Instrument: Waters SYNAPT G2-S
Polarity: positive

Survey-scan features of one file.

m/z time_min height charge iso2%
156.956 1.98 1.6e2 - -
199.092 1.98 1.4e2 - -
232.940 1.98 1.1e2 - -
125.981 1.98 5.0e2 - -
140.064 1.98 1.8e2 - -
154.986 1.98 1.5e2 - -
317.052 1.98 1.3e2 - -
92.994 2.00 2.8e2 - -
177.122 2.00 2.4e2 - -
200.140 2.00 2.3e2 - -
116.022 2.00 2.2e2 - -
177.954 2.00 2.0e2 - -
264.902 2.00 1.6e2 - -
207.984 2.00 1.3e2 - -
312.329 2.00 1.2e2 - -
194.114 2.01 4.9e2 - -
192.156 2.01 4.1e2 - -
195.118 2.01 2.1e2 - -
166.954 2.03 2.7e2 - -
173.926 2.03 2.0e2 - -
130.002 2.03 2.0e2 - -
86.011 2.03 1.6e2 - -
429.245 2.03 1.1e2 - -
156.037 2.04 5.9e2 - -
199.178 2.04 3.8e2 - -
138.982 2.04 1.9e2 - -
174.145 2.04 1.6e2 - -
246.861 2.05 2.0e2 - -
134.056 2.05 1.3e2 - -
109.964 2.05 1.3e2 - -
209.979 2.05 2.5e2 - -
170.093 2.05 2.2e2 - -
141.930 2.05 2.0e2 - -
166.955 2.06 3.1e2 - -
158.093 2.06 9.5e1 - -
192.937 2.08 2.6e2 - -
189.936 2.08 2.1e2 - -
100.926 2.08 1.9e2 - -
176.980 2.09 2.0e2 - -
96.966 2.09 1.5e2 - -
193.928 2.11 4.7e2 - -
163.035 2.11 2.7e2 - -
145.030 2.11 1.7e2 - -
110.002 2.11 1.3e2 - -
122.056 2.14 3.0e2 - -
101.959 2.14 1.8e2 - -
152.974 2.14 1.4e2 - -
194.952 2.16 3.1e2 - -
177.124 2.16 2.9e2 - -
138.966 2.16 2.1e2 - -
99.964 2.17 3.7e2 - -
195.120 2.17 2.6e2 - -
114.961 2.17 2.4e2 - -
127.949 2.17 1.4e2 - -
125.981 2.18 4.8e2 - -
140.960 2.18 4.6e2 - -
143.954 2.18 3.2e2 - -
176.982 2.18 2.0e2 - -
179.102 2.18 1.3e2 - -
126.981 2.19 3.0e2 - -
140.964 2.19 2.2e2 - -
111.962 2.20 2.3e2 - -
133.061 2.20 1.3e2 - -
413.273 2.20 1.3e2 - -
129.973 2.20 7.9e1 - -
214.915 2.21 5.8e2 - -
102.007 2.21 4.4e2 - -
120.005 2.21 2.0e2 - -
285.301 2.21 1.1e2 - -
161.010 2.23 2.8e2 - -
261.132 2.23 2.4e2 - -
118.020 2.23 1.2e2 - -
301.081 2.24 3.3e2 - -
163.035 2.24 2.5e2 - -
192.935 2.24 2.4e2 - -
136.917 2.24 2.3e2 - -
86.946 2.24 1.8e2 - -
182.959 2.25 4.8e2 - -
219.054 2.25 4.6e2 - -
99.964 2.25 2.9e2 - -
158.093 2.25 8.5e1 - -
168.994 2.26 2.6e2 - -
174.144 2.26 1.4e2 - -
114.060 2.26 1.2e2 - -
157.079 2.26 4.4e2 - -
154.979 2.26 4.3e2 - -
136.072 2.26 2.6e2 - -
175.965 2.26 2.4e2 - -
139.983 2.27 5.9e2 - -
137.959 2.27 4.4e2 - -
141.980 2.27 3.9e2 - -
127.974 2.27 3.9e2 - -
209.980 2.27 1.9e2 - -
110.003 2.27 1.9e2 - -
197.128 2.27 1.3e2 - -
138.959 2.28 2.5e2 - -
172.130 2.28 1.8e2 - -
217.102 2.29 7.3e2 - -
161.008 2.29 5.0e2 - -
250.118 2.29 2.3e2 - -
